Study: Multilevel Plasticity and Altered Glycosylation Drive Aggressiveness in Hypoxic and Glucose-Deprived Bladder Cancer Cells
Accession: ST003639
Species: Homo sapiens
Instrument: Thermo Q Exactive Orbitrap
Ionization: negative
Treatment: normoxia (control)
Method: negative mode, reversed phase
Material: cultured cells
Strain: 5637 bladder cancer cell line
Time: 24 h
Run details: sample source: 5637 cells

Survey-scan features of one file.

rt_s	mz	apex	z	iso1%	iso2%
837	141.917	3.9e4	-	-	-
838	156.991	7.2e4	-	-	-
838	135.952	5.3e4	-	-	-
838	212.979	4.7e4	-	-	-
838	285.009	4.0e4	-	-	-
839	248.582	1.2e5	-	-	-
839	146.004	6.6e4	-	-	-
839	135.044	4.9e4	-	-	-
841	703.522	5.2e4	-	-	-
841	143.927	5.1e4	-	-	-
842	169.877	4.5e5	-	-	-
842	141.913	4.5e4	-	-	-
843	537.322	1.0e5	-	-	-
843	135.951	5.8e4	-	-	-
843	146.016	5.7e4	-	-	-
843	144.986	5.2e4	-	-	-
843	817.538	4.1e4	-	-	-
845	146.004	7.6e4	-	-	-
845	209.969	6.6e4	-	-	-
845	169.026	5.3e4	-	-	-
846	603.326	6.3e4	-	-	-
846	219.051	6.1e4	-	-	-
846	118.022	4.9e4	-	-	-
846	435.279	4.6e4	-	-	-
846	110.975	4.2e4	-	-	-
846	148.026	4.0e4	-	-	-
847	116.934	1.3e5	-	-	-
847	621.439	1.2e5	-	-	-
847	180.016	3.9e4	-	-	-
849	311.297	5.6e4	-	-	-
850	141.937	8.2e4	-	-	-
850	423.280	5.3e4	-	-	-
850	199.170	4.6e4	-	-	-
850	144.987	4.4e4	-	-	-
850	200.955	4.3e4	-	-	-
850	225.866	4.2e4	-	-	-
851	116.935	6.7e4	-	-	-
851	183.042	4.4e4	-	-	-
851	101.982	4.3e4	-	-	-
851	366.986	4.3e4	-	-	-
853	759.542	1.4e5	1	41	-
853	397.333	1.3e5	-	-	-
853	732.522	7.5e4	-	-	-
853	142.015	5.0e4	-	-	-
853	173.082	4.2e4	-	-	-
854	742.543	1.4e5	1	53	-
855	356.977	4.6e4	-	-	-
855	370.995	4.1e4	-	-	-
857	111.937	5.8e4	-	-	-
857	344.958	5.0e4	-	-	-
858	294.184	4.7e4	-	-	-
858	169.026	4.6e4	-	-	-
859	128.996	1.8e5	-	-	-
859	171.874	1.7e5	-	-	-
859	116.933	1.6e5	-	-	-
859	673.484	4.7e4	-	-	-
861	146.959	5.4e4	-	-	-
861	131.990	4.0e4	-	-	-
862	729.538	6.5e4	-	-	-
862	136.942	5.6e4	-	-	-
862	229.998	4.9e4	-	-	-
862	118.011	4.8e4	-	-	-
862	169.087	4.0e4	-	-	-
863	819.521	2.1e5	1	50	-
863	826.564	1.9e5	-	-	-
863	806.585	9.2e4	-	-	-
863	215.010	5.5e4	-	-	-
863	135.953	5.4e4	-	-	-
863	212.093	5.4e4	-	-	-
863	817.539	4.1e4	-	-	-
865	116.933	1.2e5	-	-	-
865	135.044	5.7e4	-	-	-
865	112.991	5.5e4	-	-	-
865	95.282	4.7e4	-	-	-
866	141.933	4.5e4	-	-	-
867	311.297	5.7e5	1	22	-
867	146.003	6.9e4	-	-	-
869	771.521	4.2e4	-	-	-
870	156.991	7.4e4	-	-	-
870	346.873	5.8e4	-	-	-
870	765.533	5.5e4	-	-	-
871	727.531	4.4e5	-	-	-
871	805.582	3.0e5	-	-	-
871	746.516	2.4e5	-	-	-
871	852.580	1.4e5	-	-	-
871	843.554	1.3e5	1	52	-
871	860.533	6.9e4	-	-	-
871	116.923	6.1e4	-	-	-
871	816.535	5.6e4	-	-	-
871	134.035	4.9e4	-	-	-
871	175.026	4.7e4	-	-	-
871	201.906	4.1e4	-	-	-
871	148.026	4.1e4	-	-	-
871	168.989	3.9e4	-	-	-
873	827.567	1.1e5	-	-	-
873	248.968	7.9e4	-	-	-
873	353.344	7.2e4	-	-	-
873	183.003	5.7e4	-	-	-
873	182.974	4.5e4	-	-	-
874	337.312	6.3e5	1	24	-
